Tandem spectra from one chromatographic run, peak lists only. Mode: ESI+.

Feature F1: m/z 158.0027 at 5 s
mass	rel_int
153.956	0.03
146.961	0.05
135.945	0.04
128.951	0.09
125.002	1.00
106.992	0.49
97.008	0.42
78.997	0.10
55.935	0.08

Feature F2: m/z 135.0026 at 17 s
mass	rel_int
135.003	0.03
133.017	0.02
131.974	0.02
128.019	0.02
125.986	0.02
122.019	0.20
120.981	0.09
120.024	0.26
113.964	0.04
113.019	0.08
111.023	0.19
102.970	0.22
102.014	0.04
99.003	0.03
97.023	0.04
97.008	0.16
92.950	0.02
86.096	0.05
84.960	1.00
78.997	0.03
56.965	0.13

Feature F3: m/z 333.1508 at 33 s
mass	rel_int
333.151	1.00
329.889	0.02
320.892	0.03
319.382	0.10
310.377	0.11
302.896	0.04
298.896	0.02
292.926	0.02
227.201	0.41
168.056	0.02
149.060	0.04
135.003	0.16
84.960	0.10
72.081	0.02

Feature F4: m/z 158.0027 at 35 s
mass	rel_int
146.961	0.04
135.945	0.03
128.951	0.07
125.002	1.00
106.992	0.48
97.008	0.43
78.997	0.10
55.935	0.05

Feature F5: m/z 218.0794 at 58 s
mass	rel_int
218.081	0.21
208.926	0.05
201.946	0.04
201.131	0.04
200.946	0.16
200.926	0.07
200.164	0.07
200.128	1.00
199.996	0.07
194.943	0.31
192.941	0.05
191.941	0.22
190.085	0.07
182.936	0.09
180.931	0.07
172.953	0.04
162.920	0.04
149.012	0.04
131.002	0.04
102.970	0.06
84.960	0.28
72.081	0.04

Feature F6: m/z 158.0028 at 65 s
mass	rel_int
146.961	0.03
135.945	0.03
128.951	0.06
125.002	1.00
106.992	0.46
97.008	0.43
78.997	0.09
55.935	0.05

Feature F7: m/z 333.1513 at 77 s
mass	rel_int
333.151	1.00
330.393	0.03
319.383	0.13
317.371	0.03
316.913	0.03
310.377	0.04
304.913	0.03
302.897	0.02
276.079	0.02
264.960	0.03
264.934	0.02
236.966	0.03
235.894	0.02
227.201	0.43
149.060	0.11
135.003	0.38
84.960	0.03
75.044	0.02
61.899	0.02

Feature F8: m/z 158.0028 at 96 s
mass	rel_int
146.961	0.03
135.945	0.02
128.951	0.06
125.002	1.00
106.992	0.44
97.008	0.43
84.960	0.02
78.997	0.09
55.935	0.05

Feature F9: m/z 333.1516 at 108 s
mass	rel_int
333.151	1.00
320.886	0.05
319.382	0.03
318.882	0.03
310.378	0.10
304.922	0.03
302.893	0.05
293.892	0.03
227.201	0.39
218.957	0.02
149.060	0.13
135.003	0.34
84.960	0.04
82.866	0.02
57.070	0.03

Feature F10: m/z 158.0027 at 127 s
mass	rel_int
146.961	0.02
128.951	0.03
125.002	1.00
106.992	0.45
97.008	0.43
78.997	0.09
55.935	0.03

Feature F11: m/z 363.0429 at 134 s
mass	rel_int
363.043	0.53
354.062	0.07
353.059	1.00
344.054	0.08
336.050	0.03
335.048	0.46
317.036	0.08
289.096	0.02
278.011	0.03
271.086	0.03
231.995	0.02
226.050	0.12
208.039	0.26
198.055	0.05
180.044	0.08
84.960	0.08

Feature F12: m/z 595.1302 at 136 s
mass	rel_int
486.309	0.03
485.304	0.13
467.451	0.02
465.083	0.08
456.081	0.03
371.069	0.29
353.059	0.26
345.057	0.03
344.053	0.17
335.048	0.25
318.051	0.04
317.046	1.00
279.090	0.13
263.919	0.02
237.110	0.04
213.113	0.03
204.044	0.04
179.935	0.02
156.011	0.03
124.087	0.02
108.044	0.03

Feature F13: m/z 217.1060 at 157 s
mass	rel_int
217.105	1.00
200.947	0.02
200.128	0.07
199.996	0.01
199.096	0.05
198.149	0.02
194.943	0.02
191.941	0.03
174.084	0.02
173.081	0.45
156.074	0.03
155.070	0.53
129.055	0.12
127.075	0.03
111.044	0.34
101.060	0.08
89.060	0.07
89.023	0.01
85.065	0.02
84.960	0.04
83.049	0.10
55.055	0.05

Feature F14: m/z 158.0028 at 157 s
mass	rel_int
128.951	0.02
125.002	1.00
124.046	0.05
111.038	0.02
106.992	0.45
97.008	0.42
78.997	0.09

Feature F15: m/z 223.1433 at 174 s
mass	rel_int
223.147	0.05
201.009	0.10
200.971	0.04
199.997	0.92
195.149	0.10
194.991	0.19
182.996	0.04
181.986	0.06
181.134	0.06
177.957	0.05
177.006	0.07
176.981	1.00
174.984	0.08
159.970	0.06
158.996	0.04
158.970	0.05
155.975	0.06
141.958	0.04
136.112	0.05
131.974	0.04
113.964	0.07
84.960	0.07

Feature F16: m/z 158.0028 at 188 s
mass	rel_int
125.002	1.00
106.992	0.45
97.008	0.42
78.997	0.09

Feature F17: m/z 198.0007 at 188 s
mass	rel_int
198.001	0.36
179.990	0.04
176.013	0.03
175.984	0.02
175.955	0.02
174.985	1.00
158.003	0.06
156.974	0.08
125.002	0.14
106.992	0.06
84.960	0.04

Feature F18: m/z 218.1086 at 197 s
mass	rel_int
218.108	0.40
208.927	0.04
201.132	0.05
200.947	0.06
200.926	0.04
200.165	0.04
200.128	1.00
199.997	0.07
194.944	0.09
191.941	0.11
190.086	0.04
183.940	0.02
180.931	0.06
177.007	0.07
172.953	0.09
152.107	0.02
149.012	0.10
131.001	0.04
88.952	0.02
84.960	0.18
84.081	0.05
72.081	0.02

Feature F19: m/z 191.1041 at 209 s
mass	rel_int
191.104	0.06
185.960	0.12
177.952	0.07
176.954	0.10
176.939	0.08
175.955	0.09
174.112	0.12
170.963	0.06
169.039	0.09
167.978	0.10
161.958	0.22
151.029	0.06
146.097	0.06
146.030	0.10
143.997	0.07
128.019	0.38
120.981	0.09
111.044	0.12
102.970	0.19
88.953	0.06
84.960	1.00
56.965	0.10

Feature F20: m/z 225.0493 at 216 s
mass	rel_int
207.985	0.11
202.951	0.05
202.034	0.06
193.946	0.20
193.028	0.08
184.969	1.00
180.102	0.03
178.977	0.03
176.981	0.04
175.028	0.03
174.985	0.11
170.052	0.07
162.007	0.16
161.047	0.15
159.969	0.03
157.017	0.03
143.997	0.05
141.958	0.04
113.963	0.04
90.977	0.05
84.960	0.14
56.965	0.04

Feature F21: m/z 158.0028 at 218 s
mass	rel_int
130.009	0.03
125.002	1.00
106.992	0.43
97.008	0.43
78.997	0.07

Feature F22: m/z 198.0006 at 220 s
mass	rel_int
198.001	0.38
184.960	0.03
179.990	0.05
176.013	0.07
175.984	0.02
175.955	0.04
174.985	1.00
170.118	0.03
158.003	0.11
156.974	0.07
125.002	0.24
106.992	0.11
97.007	0.04
84.960	0.06

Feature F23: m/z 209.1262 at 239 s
mass	rel_int
209.126	0.22
203.938	0.03
186.965	0.19
185.969	0.15
184.969	0.35
176.981	0.04
175.985	0.04
174.985	0.12
164.107	0.04
162.007	0.04
150.127	0.03
150.092	0.02
145.000	0.05
143.997	0.34
140.071	0.02
125.986	0.13
120.981	0.08
112.076	0.05
102.970	0.23
85.963	0.04
84.960	1.00
56.965	0.04

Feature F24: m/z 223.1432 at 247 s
mass	rel_int
223.143	0.07
200.997	0.04
200.973	0.06
199.996	1.00
195.149	0.07
194.991	0.17
182.902	0.03
181.986	0.06
181.133	0.06
177.957	0.04
177.007	0.05
176.981	0.94
174.983	0.05
159.969	0.06
158.971	0.04
155.975	0.06
141.958	0.05
136.112	0.04
113.964	0.08
90.977	0.03
84.960	0.06
73.029	0.03

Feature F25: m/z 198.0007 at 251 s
mass	rel_int
198.001	0.40
184.960	0.03
179.990	0.03
176.013	0.09
175.955	0.04
174.985	1.00
170.117	0.04
158.003	0.16
156.974	0.08
125.002	0.35
106.992	0.16
97.008	0.05
84.960	0.06

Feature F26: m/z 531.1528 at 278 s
mass	rel_int
413.126	0.07
399.112	0.30
395.120	0.04
381.099	0.15
371.116	0.19
353.104	0.09
293.070	0.04
281.069	0.27
277.074	0.04
275.058	0.07
267.053	0.12
263.059	0.12
253.039	0.04
249.044	0.03
243.054	0.50
239.059	0.19
225.044	1.00
207.033	0.09
133.065	0.17
98.975	0.04
84.960	0.17
81.034	0.03

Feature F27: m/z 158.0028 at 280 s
mass	rel_int
125.002	1.00
112.112	0.03
106.992	0.41
102.091	0.06
97.008	0.41
84.960	0.03
78.997	0.07

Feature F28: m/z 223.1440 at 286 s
mass	rel_int
223.143	0.08
200.997	0.04
200.973	0.06
199.996	0.90
195.149	0.08
194.991	0.17
181.986	0.06
181.134	0.05
177.981	0.03
177.957	0.06
177.007	0.04
176.981	1.00
174.985	0.04
159.969	0.09
158.970	0.04
156.983	0.03
155.974	0.08
141.959	0.08
137.964	0.03
131.974	0.04
113.964	0.11
84.960	0.03

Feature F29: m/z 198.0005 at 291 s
mass	rel_int
198.001	0.42
184.960	0.04
180.101	0.02
179.991	0.05
176.013	0.16
175.956	0.09
174.985	1.00
170.118	0.08
163.962	0.05
161.958	0.03
158.003	0.28
156.975	0.08
152.107	0.02
125.002	0.64
106.992	0.26
97.008	0.09
95.049	0.02
84.960	0.12
56.965	0.03

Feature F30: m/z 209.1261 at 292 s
mass	rel_int
209.126	0.13
186.965	0.08
185.969	0.06
184.969	0.10
174.985	0.03
164.107	0.03
162.007	0.03
150.128	0.02
145.000	0.04
143.997	0.30
125.986	0.12
120.981	0.08
112.076	0.03
102.970	0.19
85.963	0.03
84.960	1.00
56.965	0.03

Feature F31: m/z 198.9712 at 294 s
mass	rel_int
184.961	0.05
181.098	0.02
176.980	0.09
176.013	0.28
175.984	0.03
175.955	0.08
174.985	0.35
170.118	0.03
166.950	0.02
163.962	0.02
158.003	0.47
153.102	0.03
128.951	0.02
125.002	1.00
106.992	0.43
102.970	0.03
100.075	0.02
97.008	0.15
84.960	0.12
78.997	0.03
74.097	0.05

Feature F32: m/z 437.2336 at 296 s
mass	rel_int
437.235	1.00
396.883	0.16
378.871	0.44
368.886	0.18
360.860	0.04
357.351	0.02
350.875	0.08
311.842	0.02
292.902	0.02
227.201	0.04
199.169	0.03
197.843	0.02
142.887	0.02
86.096	0.02

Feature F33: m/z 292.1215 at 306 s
mass	rel_int
288.121	0.05
287.116	1.00
269.106	0.30
262.918	0.06
261.138	0.16
255.934	0.05
243.127	0.40
242.923	0.19
233.918	0.17
160.037	0.04
146.995	0.04
143.118	0.04
133.065	0.06
90.977	0.19
84.960	0.06
58.969	0.03

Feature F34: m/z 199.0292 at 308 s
mass	rel_int
184.961	0.04
176.981	0.13
176.013	0.24
175.984	0.03
175.955	0.08
174.985	0.24
170.118	0.03
158.003	0.42
146.961	0.03
128.951	0.04
125.003	1.00
106.992	0.42
102.970	0.03
100.076	0.03
97.008	0.17
84.960	0.14
84.081	0.02
78.997	0.03
74.097	0.07
70.065	0.02

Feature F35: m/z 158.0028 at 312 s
mass	rel_int
148.018	0.02
125.003	1.00
112.112	0.06
112.076	0.03
106.992	0.39
102.091	0.04
97.008	0.43
90.977	0.03
86.096	0.02
84.960	0.03
78.997	0.07
56.965	0.02

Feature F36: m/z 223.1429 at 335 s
mass	rel_int
223.144	0.08
200.997	0.06
200.972	0.09
199.996	0.94
195.149	0.10
194.991	0.18
181.987	0.06
181.134	0.08
177.980	0.05
177.956	0.09
176.980	1.00
159.969	0.16
158.970	0.04
156.982	0.04
155.975	0.16
141.958	0.13
136.112	0.04
131.974	0.06
113.964	0.19
90.976	0.03
84.960	0.03
56.965	0.04

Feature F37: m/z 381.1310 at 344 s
mass	rel_int
381.131	1.00
352.870	0.02
312.877	0.16

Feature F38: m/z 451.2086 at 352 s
mass	rel_int
451.212	1.00
354.876	0.20
338.811	0.06
336.864	0.11
291.334	0.06
267.185	0.05
221.043	0.04
205.166	0.05
66.885	0.04
65.910	0.05

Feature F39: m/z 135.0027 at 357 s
mass	rel_int
128.986	0.04
125.986	0.04
120.981	0.10
116.070	0.04
111.020	0.04
107.085	0.04
105.070	0.02
102.970	0.21
92.949	0.04
88.076	0.04
86.097	0.04
84.960	1.00
83.038	0.05
80.035	0.09
71.029	0.32
57.034	0.02
56.965	0.12

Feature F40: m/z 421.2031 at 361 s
mass	rel_int
421.202	0.98
306.022	0.07
227.201	1.00
146.981	0.06
97.040	0.05
90.977	0.11
71.996	0.05
68.989	0.06
55.055	0.04
54.959	0.06

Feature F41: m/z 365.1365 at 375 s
mass	rel_int
365.135	1.00
301.884	0.07
300.884	0.28
224.939	0.21
206.929	0.06
171.138	0.34
151.017	0.06
99.976	0.06
95.948	0.05

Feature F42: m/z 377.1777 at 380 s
mass	rel_int
377.178	1.00
308.907	0.37
290.896	0.58
227.201	0.83
196.088	0.03
141.959	0.03
95.086	0.04
81.070	0.04
54.964	0.03

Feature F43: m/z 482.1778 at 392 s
mass	rel_int
405.170	0.08
394.820	0.07
352.790	0.05
301.104	0.05
227.200	0.64
214.088	0.05
213.088	0.33
157.062	1.00
123.041	0.06
87.974	0.04
79.016	0.21
70.909	0.04
54.914	0.03

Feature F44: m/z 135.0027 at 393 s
mass	rel_int
135.003	0.09
128.986	0.04
125.987	0.03
120.981	0.09
116.071	0.04
111.020	0.05
107.060	0.03
106.086	0.04
105.070	0.03
102.970	0.18
100.024	0.03
92.950	0.04
91.001	0.09
88.076	0.04
86.097	0.10
84.960	1.00
83.038	0.10
80.035	0.13
72.028	0.03
71.029	0.79
62.024	0.04
56.965	0.18

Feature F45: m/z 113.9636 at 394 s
mass	rel_int
100.024	0.05
96.008	0.03
80.035	0.21
72.937	0.03
71.029	1.00
70.029	0.05
62.024	0.04

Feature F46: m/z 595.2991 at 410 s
mass	rel_int
568.281	0.09
567.274	1.00
549.264	0.45
475.194	0.10
305.046	0.37
287.036	0.22
264.266	0.07
144.913	0.05
93.923	0.05
89.060	0.05
71.999	0.04

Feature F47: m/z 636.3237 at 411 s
mass	rel_int
572.281	0.03
568.278	0.14
567.276	1.00
550.270	0.04
549.268	0.35
475.191	0.10
457.893	0.03
305.045	0.18
287.034	0.06
185.107	0.02
89.060	0.03

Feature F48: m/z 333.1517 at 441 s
mass	rel_int
333.152	1.00
227.200	0.44
223.841	0.03
161.879	0.03
149.060	0.06
135.003	0.42
130.045	0.03
130.035	0.03
129.987	0.07
91.065	0.02
91.054	0.04
76.014	0.02
73.893	0.03
69.007	0.02
50.929	0.02

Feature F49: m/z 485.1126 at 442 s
mass	rel_int
485.112	1.00
438.825	0.11
159.068	0.05
119.863	0.05
90.923	0.06
66.048	0.04

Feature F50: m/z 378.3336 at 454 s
mass	rel_int
378.334	1.00
360.848	0.07
308.905	0.06
255.231	0.06
228.204	0.18
227.200	0.32
106.951	0.06
89.060	0.06

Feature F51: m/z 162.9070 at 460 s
mass	rel_int
145.076	0.53
128.023	0.49
120.026	0.57
116.053	0.85
107.085	0.48
105.034	1.00
90.874	0.40
81.958	0.41
75.928	0.42
73.029	0.57
69.034	0.48
57.034	0.53

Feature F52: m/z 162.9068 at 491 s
mass	rel_int
145.040	0.53
144.102	0.62
122.060	0.76
121.064	0.69
120.011	0.69
118.066	0.60
116.053	0.63
113.963	0.82
105.033	1.00
71.072	0.60

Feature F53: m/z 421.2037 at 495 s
mass	rel_int
421.200	1.00
309.930	0.06
284.815	0.21
254.934	0.04
227.201	0.66
220.971	0.05
216.921	0.06
180.137	0.04
90.977	0.07
80.948	0.09
74.070	0.04

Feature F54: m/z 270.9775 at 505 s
mass	rel_int
184.890	0.13
135.003	1.00
71.086	0.03
69.070	0.04
57.070	0.04

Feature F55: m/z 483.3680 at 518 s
mass	rel_int
483.366	1.00
322.869	0.03
227.199	0.22
160.857	0.03
57.938	0.03

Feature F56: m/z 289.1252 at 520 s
mass	rel_int
289.125	1.00
198.804	0.03
184.890	0.07
129.902	0.04
118.892	0.03
113.010	0.03
90.977	0.20
77.936	0.03

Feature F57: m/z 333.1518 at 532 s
mass	rel_int
333.152	1.00
304.168	0.03
287.148	0.03
227.201	0.13
149.060	0.04
129.988	0.24
90.977	0.05
62.982	0.06
58.940	0.02
50.944	0.02

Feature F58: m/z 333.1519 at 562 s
mass	rel_int
333.151	0.88
316.886	0.04
227.200	0.05
218.883	0.04
197.973	0.07
151.170	0.03
129.988	1.00
113.921	0.03
90.976	0.19
77.073	0.03
62.982	0.25

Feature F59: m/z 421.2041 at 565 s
mass	rel_int
421.201	1.00
366.228	0.07
265.853	0.07
226.952	0.08
158.963	0.08
90.977	0.10
80.948	0.10
55.065	0.04

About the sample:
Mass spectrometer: Q Exactive
This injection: a blank or control run
Study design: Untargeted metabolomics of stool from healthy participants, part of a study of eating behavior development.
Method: C18 RP-UHPLC, Q Exactive, positive mode
Project: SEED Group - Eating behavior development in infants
